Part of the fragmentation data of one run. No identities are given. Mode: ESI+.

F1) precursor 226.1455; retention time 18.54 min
mz = [82.0658, 138.0914, 162.1278, 190.1226, 208.1333, 226.1436];
RelativeIntensity = [4, 100, 4, 42, 43, 5];

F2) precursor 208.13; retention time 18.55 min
mz = [136.0758, 138.0914, 162.1278, 190.1227, 208.1333];
RelativeIntensity = [3, 100, 5, 39, 26];

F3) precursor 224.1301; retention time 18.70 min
mz = [69.0344, 70.0663, 82.0658, 84.0815, 86.0973, 100.0760, 136.0757, 138.0912, 150.0911, 152.0708, 164.0699, 164.1073, 177.9563, 178.0862, 178.1227, 188.1068, 206.1176, 224.1281];
RelativeIntensity = [7, 2, 8, 2, 5, 3, 2, 2, 3, 40, 9, 17, 2, 2, 54, 2, 65, 100];

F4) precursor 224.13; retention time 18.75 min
mz = [69.0345, 70.0660, 82.0659, 84.0819, 86.0971, 97.0656, 100.0760, 138.0913, 150.0911, 152.0707, 163.0997, 164.0703, 164.1071, 178.0867, 178.1227, 188.1068, 206.1177, 224.1281];
RelativeIntensity = [11, 3, 8, 2, 6, 2, 4, 7, 5, 46, 2, 10, 15, 2, 51, 4, 66, 100];

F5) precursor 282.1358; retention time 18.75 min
mz = [138.0558, 152.0715, 163.0514, 178.1228, 190.1232, 194.1175, 208.1332, 224.1297, 236.1282, 254.1388, 276.8560];
RelativeIntensity = [23, 7, 4, 8, 35, 76, 99, 21, 100, 54, 4];

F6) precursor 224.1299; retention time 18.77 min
mz = [69.0345, 70.0659, 82.0659, 84.0814, 86.0971, 100.0763, 138.0913, 150.0914, 152.0707, 160.1124, 164.0705, 164.1068, 177.9570, 178.0875, 178.1228, 188.1072, 206.1177, 224.1282];
RelativeIntensity = [11, 5, 6, 2, 6, 5, 4, 5, 45, 2, 10, 17, 2, 2, 52, 5, 64, 100];

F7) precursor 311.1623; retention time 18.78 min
mz = [70.0663, 94.8899, 109.0129, 136.0761, 152.0710, 163.9450, 176.0707, 178.1231, 224.1284, 237.1599, 265.1545, 293.1504];
RelativeIntensity = [8, 6, 6, 6, 22, 4, 8, 18, 36, 8, 100, 26];

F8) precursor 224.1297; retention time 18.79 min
mz = [69.0344, 70.0659, 82.0660, 84.0814, 86.0971, 100.0762, 136.0759, 138.0914, 150.0912, 152.0708, 162.0914, 163.0990, 164.0707, 164.1072, 178.1227, 188.1073, 206.1176, 224.1282];
RelativeIntensity = [10, 4, 6, 3, 4, 4, 2, 4, 4, 46, 2, 2, 10, 15, 52, 4, 59, 100];

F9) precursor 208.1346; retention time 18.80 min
mz = [84.9603, 120.0810, 136.0754, 138.0914, 148.0759, 162.0911, 162.1276, 190.1226, 208.1332];
RelativeIntensity = [2, 2, 6, 72, 7, 2, 5, 43, 100];

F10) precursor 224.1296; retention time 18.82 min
mz = [69.0344, 70.0660, 82.0661, 86.0969, 100.0763, 136.0760, 138.0915, 150.0913, 152.0707, 154.0860, 163.0991, 164.0703, 164.1069, 178.0869, 178.1227, 188.1074, 206.1177, 224.1281];
RelativeIntensity = [13, 4, 8, 4, 7, 2, 6, 4, 49, 2, 2, 10, 17, 4, 60, 5, 70, 100];

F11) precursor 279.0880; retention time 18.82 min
mz = [54.0110, 97.0289, 121.9123, 149.0236, 185.0598, 191.0701, 219.0649, 261.0754];
RelativeIntensity = [2, 21, 3, 63, 3, 100, 5, 40];

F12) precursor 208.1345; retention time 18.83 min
mz = [84.9604, 120.0811, 136.0757, 138.0915, 143.9966, 148.0753, 162.1269, 190.1226, 208.1332];
RelativeIntensity = [5, 5, 7, 87, 2, 6, 5, 44, 100];

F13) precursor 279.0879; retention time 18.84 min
mz = [74.0650, 97.0291, 105.0809, 149.0235, 152.1515, 191.0703, 204.1527, 219.0647, 237.1447, 261.0761];
RelativeIntensity = [3, 5, 3, 65, 3, 100, 3, 4, 4, 42];

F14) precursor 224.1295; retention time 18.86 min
mz = [69.0344, 70.0659, 82.0659, 97.0657, 100.0764, 136.0760, 138.0917, 150.0916, 152.0707, 160.1115, 163.0995, 164.0709, 164.1072, 178.0871, 178.1227, 188.1074, 206.1177, 224.1282];
RelativeIntensity = [11, 2, 6, 2, 6, 4, 5, 2, 46, 2, 2, 11, 15, 2, 60, 5, 74, 100];

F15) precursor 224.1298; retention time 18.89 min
mz = [69.0342, 70.0660, 82.0658, 97.0654, 100.0762, 138.0914, 150.1274, 152.0707, 155.9743, 163.0986, 164.0708, 164.1072, 177.9559, 178.0863, 178.1227, 188.1071, 206.1175, 224.1280];
RelativeIntensity = [10, 2, 6, 2, 7, 5, 2, 51, 2, 2, 9, 18, 2, 4, 58, 2, 74, 100];

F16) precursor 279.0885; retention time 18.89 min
mz = [53.9098, 61.9818, 86.0972, 88.8652, 102.8794, 149.0236, 191.0703, 234.1334, 261.0761];
RelativeIntensity = [5, 6, 9, 6, 6, 93, 100, 9, 29];

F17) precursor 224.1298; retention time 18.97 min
mz = [69.0344, 70.0660, 82.0658, 86.0974, 100.0763, 136.0759, 138.0913, 152.0707, 164.0713, 164.1072, 172.9529, 177.9565, 178.0871, 178.1226, 190.9646, 206.1177, 224.1284];
RelativeIntensity = [11, 2, 4, 3, 5, 2, 3, 39, 9, 20, 5, 3, 4, 42, 3, 58, 100];

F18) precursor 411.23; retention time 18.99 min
mz = [70.0660, 86.0975, 89.0634, 114.9669, 194.9247, 203.8013, 210.1147, 211.1232, 250.1001, 309.1604, 331.1818, 393.2155, 411.2293];
RelativeIntensity = [6, 5, 4, 4, 4, 4, 49, 57, 5, 17, 5, 34, 100];

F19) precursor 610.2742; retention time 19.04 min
mz = [70.0659, 77.0904, 157.7994, 245.1560, 301.1643, 380.1800, 463.2177, 491.2139, 509.2226, 548.2689, 592.2585, 610.2687];
RelativeIntensity = [3, 3, 4, 4, 4, 7, 16, 8, 72, 21, 8, 100];

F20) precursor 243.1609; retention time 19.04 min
mz = [67.0552, 69.0708, 81.0708, 83.0500, 83.0864, 93.0705, 107.0860, 109.1017, 127.0392, 127.1121, 133.1012, 141.0549, 141.0911, 157.0862, 169.0860, 207.1379, 225.1482, 243.1588];
RelativeIntensity = [9, 12, 4, 6, 5, 4, 8, 100, 14, 4, 5, 6, 4, 8, 5, 26, 14, 6];

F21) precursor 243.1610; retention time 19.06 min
mz = [55.0553, 67.0552, 69.0709, 81.0708, 83.0501, 83.0863, 107.0861, 109.1017, 127.0393, 127.1120, 141.0549, 157.0860, 161.1326, 169.0862, 189.1272, 207.1380, 225.1487, 243.1582];
RelativeIntensity = [4, 10, 12, 6, 6, 3, 9, 100, 14, 6, 5, 9, 4, 6, 4, 28, 17, 8];

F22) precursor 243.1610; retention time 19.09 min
mz = [67.0551, 69.0709, 81.0709, 83.0500, 83.0863, 95.0864, 107.0861, 109.1017, 127.0392, 127.1121, 141.0548, 157.0864, 161.1327, 169.0859, 189.1279, 207.1382, 225.1485, 243.1584];
RelativeIntensity = [9, 13, 7, 9, 4, 4, 8, 100, 15, 6, 5, 11, 5, 7, 4, 30, 15, 10];

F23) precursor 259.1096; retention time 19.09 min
mz = [61.8971, 86.0971, 143.0732, 156.0809, 171.0919, 173.1074, 200.0709, 215.1171, 242.9568, 259.1087];
RelativeIntensity = [2, 8, 2, 83, 4, 20, 100, 3, 2, 8];

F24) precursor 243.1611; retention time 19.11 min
mz = [55.0553, 67.0552, 69.0708, 81.0707, 83.0501, 83.0862, 93.0707, 95.0862, 107.0861, 109.1017, 127.0393, 127.1124, 141.0549, 157.0862, 169.0867, 207.1382, 225.1490, 243.1585];
RelativeIntensity = [4, 11, 10, 7, 6, 4, 2, 5, 8, 100, 12, 5, 5, 9, 4, 29, 19, 9];

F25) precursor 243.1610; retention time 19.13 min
mz = [55.0553, 67.0553, 69.0707, 81.0705, 83.0501, 93.0708, 95.0860, 107.0863, 109.1017, 127.0391, 127.1122, 133.1016, 141.0554, 157.0863, 169.0860, 207.1381, 225.1483, 243.1575];
RelativeIntensity = [2, 12, 12, 3, 7, 5, 4, 9, 100, 14, 5, 4, 4, 10, 6, 24, 18, 8];

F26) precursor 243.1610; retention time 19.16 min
mz = [67.0552, 69.0708, 81.0706, 83.0501, 83.0861, 95.0859, 107.0861, 109.1017, 127.0394, 127.1122, 141.0540, 141.0910, 157.0861, 169.0860, 171.1167, 207.1376, 225.1490, 243.1599];
RelativeIntensity = [9, 15, 7, 7, 2, 3, 4, 100, 10, 3, 3, 4, 10, 7, 2, 25, 19, 8];

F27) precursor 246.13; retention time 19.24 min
mz = [70.0661, 71.0694, 98.0607, 99.0639, 117.0310, 120.0812, 121.0845, 130.0651, 149.1262, 153.8797, 154.0738, 155.0767, 173.1162, 187.0632, 218.1366, 233.2649, 246.1320];
RelativeIntensity = [62, 24, 12, 6, 1, 49, 59, 5, 1, 1, 3, 2, 3, 3, 14, 1, 100];

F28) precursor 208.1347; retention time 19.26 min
mz = [70.0661, 71.0499, 84.9605, 86.0608, 98.0606, 120.0813, 124.0761, 136.0760, 138.0914, 148.0759, 152.0708, 153.0788, 162.1275, 166.0863, 180.1383, 190.1226, 208.1333];
RelativeIntensity = [1, 3, 1, 1, 1, 1, 1, 2, 20, 2, 5, 2, 2, 5, 5, 16, 100];

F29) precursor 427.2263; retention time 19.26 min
mz = [70.0661, 86.0973, 259.1431, 268.0486, 409.1271, 409.2127, 427.2234];
RelativeIntensity = [16, 9, 8, 7, 15, 20, 100];

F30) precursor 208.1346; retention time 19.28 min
mz = [70.0660, 71.0501, 84.9605, 98.0605, 124.0760, 136.0755, 138.0914, 148.0758, 152.0708, 153.0789, 154.0861, 162.1276, 166.0865, 180.1382, 190.1227, 208.1332];
RelativeIntensity = [1, 3, 1, 1, 1, 2, 18, 1, 5, 2, 1, 3, 5, 7, 14, 100];

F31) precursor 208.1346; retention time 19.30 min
mz = [70.0659, 71.0500, 86.0609, 98.0604, 120.0811, 124.0758, 136.0759, 138.0914, 148.0757, 152.0708, 153.0784, 162.1280, 166.0864, 180.1383, 190.1227, 208.1332];
RelativeIntensity = [1, 2, 1, 1, 1, 1, 2, 16, 1, 5, 2, 2, 5, 6, 13, 100];

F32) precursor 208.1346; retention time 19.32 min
mz = [70.0658, 71.0501, 86.0608, 98.0603, 124.0761, 136.0756, 138.0914, 148.0759, 152.0707, 153.0785, 162.1275, 166.0863, 180.1384, 190.1227, 208.1332];
RelativeIntensity = [1, 3, 1, 1, 1, 2, 15, 1, 5, 2, 2, 5, 6, 14, 100];

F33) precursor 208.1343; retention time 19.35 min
mz = [70.0660, 71.0500, 84.9606, 86.0608, 98.0607, 120.0810, 124.0758, 136.0761, 138.0915, 148.0756, 148.1121, 152.0707, 153.0784, 162.1280, 166.0864, 180.1384, 190.1227, 208.1333];
RelativeIntensity = [1, 2, 1, 1, 1, 1, 1, 2, 16, 1, 1, 5, 2, 2, 5, 6, 13, 100];

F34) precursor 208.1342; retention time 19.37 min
mz = [70.0660, 71.0501, 84.9605, 86.0607, 98.0606, 120.0811, 124.0762, 136.0756, 138.0914, 148.0757, 152.0708, 153.0787, 162.1286, 166.0864, 180.1383, 190.1226, 208.1332];
RelativeIntensity = [1, 2, 1, 1, 2, 1, 2, 2, 17, 1, 5, 2, 2, 4, 6, 13, 100];

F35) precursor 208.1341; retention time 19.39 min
mz = [70.0659, 71.0501, 84.9603, 86.0609, 95.0861, 98.0607, 120.0810, 124.0759, 136.0760, 138.0914, 148.0759, 152.0708, 153.0788, 162.1277, 166.0865, 180.1383, 190.1227, 208.1332];
RelativeIntensity = [1, 3, 1, 1, 1, 1, 1, 1, 2, 20, 1, 5, 1, 3, 4, 7, 16, 100];

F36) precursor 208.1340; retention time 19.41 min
mz = [70.0660, 71.0499, 84.9604, 98.0607, 120.0809, 124.0760, 136.0757, 138.0914, 143.9972, 148.0757, 152.0707, 153.0781, 162.1282, 166.0867, 180.1385, 190.1227, 208.1333];
RelativeIntensity = [1, 3, 1, 2, 1, 2, 2, 25, 1, 1, 5, 2, 2, 4, 7, 20, 100];

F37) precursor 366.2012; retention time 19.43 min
mz = [70.0661, 165.1001, 166.0846, 184.1447, 185.7747, 214.8189, 235.1072, 253.0897, 253.1161, 256.7126, 343.0768, 366.1992];
RelativeIntensity = [2, 4, 5, 2, 3, 2, 12, 3, 100, 2, 5, 43];

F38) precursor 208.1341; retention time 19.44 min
mz = [71.0502, 84.9604, 120.0813, 124.0757, 136.0757, 138.0914, 148.0759, 152.0708, 153.0778, 162.1275, 166.0868, 180.1380, 190.1228, 208.1333];
RelativeIntensity = [2, 1, 1, 1, 3, 44, 1, 5, 2, 5, 4, 6, 28, 100];

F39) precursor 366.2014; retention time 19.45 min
mz = [165.1005, 166.0848, 235.1055, 253.0890, 253.1158, 366.1998];
RelativeIntensity = [3, 3, 12, 4, 100, 44];

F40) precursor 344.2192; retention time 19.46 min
mz = [84.0816, 126.0916, 185.1286, 213.1235];
RelativeIntensity = [10, 100, 5, 14];

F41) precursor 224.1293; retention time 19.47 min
mz = [160.0517, 164.0707, 164.1070, 169.0576, 178.1227, 188.1066, 206.1176, 224.1281];
RelativeIntensity = [5, 9, 2, 5, 11, 2, 100, 26];

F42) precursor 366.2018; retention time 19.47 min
mz = [165.1005, 166.0841, 235.1060, 253.1159, 366.2002];
RelativeIntensity = [4, 4, 12, 100, 41];

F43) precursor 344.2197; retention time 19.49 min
mz = [84.0816, 126.0916, 185.1287, 213.1234];
RelativeIntensity = [11, 100, 4, 15];

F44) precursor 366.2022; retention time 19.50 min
mz = [70.0661, 86.0973, 165.0999, 166.0831, 213.8645, 218.1418, 235.1057, 253.1160, 316.1041, 366.1994];
RelativeIntensity = [4, 4, 4, 4, 3, 3, 11, 100, 3, 40];

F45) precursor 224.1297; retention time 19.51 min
mz = [136.0758, 164.0705, 178.1228, 188.1071, 206.1177, 224.1282];
RelativeIntensity = [2, 8, 11, 2, 100, 22];

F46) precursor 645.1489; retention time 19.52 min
mz = [117.0549, 184.0617, 230.0563, 328.0940, 346.1031, 364.1133, 408.0586, 426.0702, 444.0811, 498.0892, 570.4390];
RelativeIntensity = [3, 4, 20, 4, 100, 23, 16, 75, 15, 6, 4];

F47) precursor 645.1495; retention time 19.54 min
mz = [81.0347, 99.0451, 117.0555, 230.0573, 328.0913, 345.0175, 346.1031, 346.1456, 354.0894, 364.1141, 365.3387, 389.0955, 408.0567, 426.0704, 444.0832, 494.7801, 498.0932, 533.5192];
RelativeIntensity = [2, 3, 5, 12, 4, 2, 100, 3, 3, 20, 2, 2, 14, 63, 12, 2, 9, 2];

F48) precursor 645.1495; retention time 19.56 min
mz = [81.0344, 99.0447, 117.0551, 184.0608, 230.0556, 297.0866, 328.0920, 346.1034, 364.1135, 408.0581, 426.0702, 444.0820, 498.0919, 504.0019];
RelativeIntensity = [3, 4, 3, 3, 15, 2, 8, 100, 24, 15, 76, 12, 5, 2];

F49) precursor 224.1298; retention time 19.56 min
mz = [136.0757, 164.0708, 178.1228, 188.1077, 206.1177, 224.1282];
RelativeIntensity = [2, 7, 11, 2, 100, 23];

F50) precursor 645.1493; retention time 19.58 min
mz = [117.0551, 184.0610, 230.0567, 275.0260, 310.0830, 328.0931, 346.1033, 364.1148, 408.0606, 426.0703, 444.0819, 498.0872, 548.2721];
RelativeIntensity = [9, 3, 17, 2, 3, 3, 100, 20, 13, 77, 11, 5, 2];

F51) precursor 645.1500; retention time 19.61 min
mz = [75.0231, 94.1124, 99.0448, 117.0552, 184.0614, 219.2704, 230.0567, 328.0917, 346.1035, 346.1458, 364.1153, 408.0599, 426.0703, 444.0794, 498.0889];
RelativeIntensity = [2, 2, 2, 6, 3, 2, 10, 5, 100, 5, 22, 12, 62, 13, 5];

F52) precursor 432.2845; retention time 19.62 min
mz = [72.8745, 84.0816, 86.0971, 87.0450, 89.0605, 107.0710, 133.0861, 177.1121, 227.1904, 396.1084];
RelativeIntensity = [3, 5, 3, 3, 100, 3, 69, 11, 3, 3];

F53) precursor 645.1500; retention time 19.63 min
mz = [117.0552, 222.0357, 230.0563, 346.1036, 364.1143, 408.0600, 408.4280, 426.0700, 428.2959, 444.0836];
RelativeIntensity = [4, 4, 9, 100, 24, 7, 5, 76, 4, 8];

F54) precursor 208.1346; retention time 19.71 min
mz = [70.0660, 71.0501, 98.0608, 124.0759, 136.0757, 138.0915, 148.0756, 152.0707, 153.0785, 162.1276, 166.0863, 180.1384, 190.1227, 208.1333];
RelativeIntensity = [1, 2, 1, 1, 1, 17, 1, 5, 2, 2, 4, 6, 14, 100];

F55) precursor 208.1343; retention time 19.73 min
mz = [70.0661, 71.0501, 86.0610, 98.0606, 124.0761, 136.0758, 138.0915, 148.0757, 152.0707, 153.0786, 162.1277, 166.0864, 180.1384, 190.1227, 208.1332];
RelativeIntensity = [1, 3, 1, 1, 1, 1, 12, 1, 5, 1, 2, 4, 5, 10, 100];

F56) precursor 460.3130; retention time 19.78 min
mz = [70.0661, 87.0447, 89.0604, 107.0710, 133.0862, 177.1125, 415.2542];
RelativeIntensity = [3, 4, 100, 2, 76, 18, 5];

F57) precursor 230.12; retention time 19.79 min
mz = [126.0220, 138.0219, 152.0092, 201.1859];
RelativeIntensity = [47, 100, 12, 12];

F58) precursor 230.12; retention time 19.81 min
mz = [51.9129, 92.0194, 109.8765, 126.0223, 133.0361, 138.0223, 149.0352];
RelativeIntensity = [9, 9, 11, 21, 11, 100, 12];

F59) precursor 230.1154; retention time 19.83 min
mz = [126.0224, 138.0220, 183.9258, 230.1149];
RelativeIntensity = [5, 30, 4, 100];

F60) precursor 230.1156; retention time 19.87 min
mz = [50.0027, 126.0227, 138.0217, 184.0965, 230.1147];
RelativeIntensity = [3, 10, 30, 3, 100];

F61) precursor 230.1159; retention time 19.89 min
mz = [57.0882, 86.0972, 138.0223, 184.0977, 230.1149];
RelativeIntensity = [2, 5, 33, 6, 100];

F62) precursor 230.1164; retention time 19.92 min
mz = [59.0885, 86.0972, 103.0643, 116.0349, 126.0222, 137.0251, 138.0222, 143.8838, 184.0971, 230.1144];
RelativeIntensity = [4, 29, 5, 7, 11, 5, 51, 5, 21, 100];

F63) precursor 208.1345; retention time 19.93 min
mz = [70.0661, 71.0501, 86.0607, 98.0606, 124.0761, 136.0757, 138.0914, 148.0756, 148.1118, 152.0707, 153.0786, 162.1276, 166.0864, 180.1383, 190.1227, 208.1332];
RelativeIntensity = [1, 2, 1, 1, 1, 1, 10, 1, 1, 5, 1, 2, 4, 5, 10, 100];

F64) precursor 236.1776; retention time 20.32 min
mz = [177.1387, 192.0656, 194.1653, 236.1757];
RelativeIntensity = [41, 1, 11, 100];

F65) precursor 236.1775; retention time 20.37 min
mz = [177.1387, 194.1653, 236.1757];
RelativeIntensity = [40, 11, 100];

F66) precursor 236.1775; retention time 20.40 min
mz = [177.1388, 192.0658, 194.1653, 236.1757];
RelativeIntensity = [42, 2, 11, 100];

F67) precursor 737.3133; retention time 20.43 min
mz = [64.9149, 85.0293, 99.0447, 127.0390, 129.0549, 145.0502, 153.8522, 159.0655, 177.0753, 282.8557, 524.2195, 532.1432];
RelativeIntensity = [6, 13, 17, 54, 13, 28, 7, 41, 100, 6, 9, 7];

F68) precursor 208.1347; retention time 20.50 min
mz = [82.0658, 84.9605, 138.0914, 148.0758, 162.0913, 162.1275, 190.1227, 208.1333];
RelativeIntensity = [3, 3, 100, 4, 3, 9, 53, 46];

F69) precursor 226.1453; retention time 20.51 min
mz = [82.0660, 138.0915, 162.1282, 190.1227, 208.1334, 226.1438];
RelativeIntensity = [2, 100, 3, 42, 38, 8];

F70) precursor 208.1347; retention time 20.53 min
mz = [136.0759, 138.0914, 148.0757, 162.0908, 162.1276, 166.0861, 190.1226, 208.1332];
RelativeIntensity = [3, 100, 3, 4, 8, 3, 53, 43];

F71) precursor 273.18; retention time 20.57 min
mz = [72.0817, 86.0972, 114.0918, 132.1021, 142.0862];
RelativeIntensity = [36, 53, 100, 46, 16];

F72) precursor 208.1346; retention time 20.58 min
mz = [84.9604, 136.0756, 138.0914, 148.0761, 152.0704, 162.0917, 162.1276, 164.1071, 166.0863, 190.0863, 190.1227, 208.1332];
RelativeIntensity = [3, 3, 100, 4, 4, 6, 7, 3, 4, 3, 55, 59];

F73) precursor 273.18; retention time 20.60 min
mz = [72.0817, 86.0972, 114.0918, 132.1022, 142.0865];
RelativeIntensity = [37, 53, 100, 49, 21];

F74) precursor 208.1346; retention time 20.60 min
mz = [84.9604, 138.0914, 148.0756, 152.0705, 162.0915, 162.1277, 164.1072, 166.0865, 190.0867, 190.1227, 208.1332];
RelativeIntensity = [4, 100, 4, 5, 9, 8, 3, 5, 3, 62, 66];

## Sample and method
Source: Streptomyces coelicolor
MS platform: Diones UltiMate 3000
Preparation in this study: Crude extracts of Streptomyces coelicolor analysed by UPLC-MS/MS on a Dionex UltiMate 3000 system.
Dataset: Streptomyces data August 2019
